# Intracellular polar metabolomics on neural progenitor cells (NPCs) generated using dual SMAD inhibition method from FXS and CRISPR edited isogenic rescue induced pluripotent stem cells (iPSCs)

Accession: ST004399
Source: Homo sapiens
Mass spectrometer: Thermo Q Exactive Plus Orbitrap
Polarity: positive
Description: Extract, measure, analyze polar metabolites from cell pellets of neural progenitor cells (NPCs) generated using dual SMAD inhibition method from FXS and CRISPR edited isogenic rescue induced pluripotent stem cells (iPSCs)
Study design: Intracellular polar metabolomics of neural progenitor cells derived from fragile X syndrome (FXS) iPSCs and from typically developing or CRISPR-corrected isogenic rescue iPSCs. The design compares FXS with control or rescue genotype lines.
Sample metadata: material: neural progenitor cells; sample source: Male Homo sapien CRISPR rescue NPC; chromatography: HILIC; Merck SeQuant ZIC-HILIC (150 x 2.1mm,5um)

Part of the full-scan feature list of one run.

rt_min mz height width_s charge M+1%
8.35 133.061 2.3e6 11 1 5
8.35 280.186 5.7e5 46 - -
8.35 381.079 5.3e5 13 - -
8.42 164.118 1.0e6 20 - -
8.42 473.119 6.3e5 11 1 16
8.42 144.982 5.9e5 48 - -
8.44 74.097 6.9e6 50 - -
8.44 125.071 1.4e6 41 - -
8.44 165.102 8.3e5 19 1 11
8.47 139.018 5.9e5 111 - -
8.49 105.102 1.1e7 44 - -
8.49 202.071 7.6e5 11 1 11
8.51 136.062 7.3e6 27 - -
8.51 113.107 3.7e6 38 - -
8.51 182.129 5.3e5 23 - -
8.54 140.118 2.6e6 37 - -
8.54 250.093 1.8e6 30 1 12
8.54 126.103 1.3e6 33 - -
8.54 86.060 9.0e5 11 - -
8.56 105.102 1.2e7 13 1 4
8.56 308.091 1.1e7 14 1 11
8.56 74.097 7.2e6 14 - -
8.56 128.118 7.2e5 106 - -
8.58 122.081 7.7e6 30 - -
8.58 330.072 3.9e6 13 1 12
8.58 104.071 1.8e6 23 1 5
8.58 127.087 1.1e6 37 - -
8.58 114.103 9.6e5 60 1 8
8.61 88.076 1.2e7 28 1 4
8.63 72.081 2.0e6 31 - -
8.63 106.050 1.7e6 14 - -
8.63 70.066 5.0e5 58 - -
8.66 148.060 9.8e7 11 1 0
8.66 130.050 4.3e7 11 1 0
8.66 102.055 7.7e6 9 1 4
8.66 149.064 5.6e6 10 1 2
8.66 131.053 2.4e6 10 1 12
8.66 171.076 1.2e6 13 - -
8.66 131.118 1.0e6 41 - -
8.66 118.061 9.7e5 11 - -
8.66 226.037 5.5e5 10 - -
8.68 399.144 8.1e6 11 1 17
8.68 298.096 6.9e5 14 - -
8.70 84.045 2.2e7 7 1 6
8.70 222.029 9.7e5 20 - -
8.70 340.027 8.1e5 18 1 16
8.70 179.154 7.7e5 24 - -
8.75 104.107 4.0e6 8 - -
8.75 184.063 2.0e6 14 - -
8.77 105.102 5.8e6 10 - -
8.77 206.055 4.1e6 18 - -
8.77 263.049 6.2e5 14 - -
8.80 184.073 4.6e8 14 1 6
8.80 367.139 3.6e7 11 1 10
8.80 84.045 8.3e6 6 - -
8.80 125.000 2.1e6 13 - -
8.80 389.121 1.4e6 16 1 14
8.80 98.984 7.4e5 13 - -
8.80 284.032 6.5e5 24 - -
8.80 449.087 6.4e5 14 - -
8.82 262.050 2.2e7 16 1 3
8.82 88.076 6.7e6 6 - -
8.82 427.105 6.4e6 11 1 14
8.82 134.045 2.4e6 7 - -
8.82 185.070 1.5e6 16 1 11
8.82 550.205 6.8e5 8 1 16
8.84 184.080 2.6e6 14 - -
8.84 395.160 1.5e6 14 1 17
8.87 84.045 2.6e6 6 - -
8.89 184.049 6.5e5 9 - -
8.91 88.076 8.2e6 6 - -
8.91 316.190 6.5e5 13 - -
8.96 95.061 6.8e5 14 - -
9.01 86.097 1.0e7 14 - -
9.01 105.102 9.5e6 13 - -
9.01 74.097 9.3e6 17 - -
9.01 104.107 8.8e6 30 - -
9.01 125.071 1.0e6 6 - -
9.03 428.036 5.4e5 16 - -
9.06 489.114 9.6e5 11 1 18
9.08 212.043 2.0e6 11 1 5
9.08 123.040 9.3e5 104 - -
9.08 132.077 7.0e5 14 1 6
9.11 114.066 8.7e6 13 1 4
9.11 88.076 8.6e6 6 - -
9.11 608.088 1.3e6 13 1 21
9.11 138.055 1.1e6 9 1 7
9.11 104.071 1.0e6 17 1 7
9.11 87.100 6.1e5 34 - -
9.11 112.051 5.1e5 24 - -
9.13 74.097 9.9e6 34 - -
9.13 204.086 1.6e6 14 1 10
9.15 125.071 1.3e6 20 - -
9.20 88.076 1.1e7 7 - -
9.22 140.118 2.3e6 20 - -
9.25 88.076 1.2e7 6 - -
9.25 106.106 5.4e5 33 - -
9.30 72.081 1.4e6 49 1 6
9.30 126.103 7.6e5 36 - -
9.30 139.123 6.8e5 334 - -
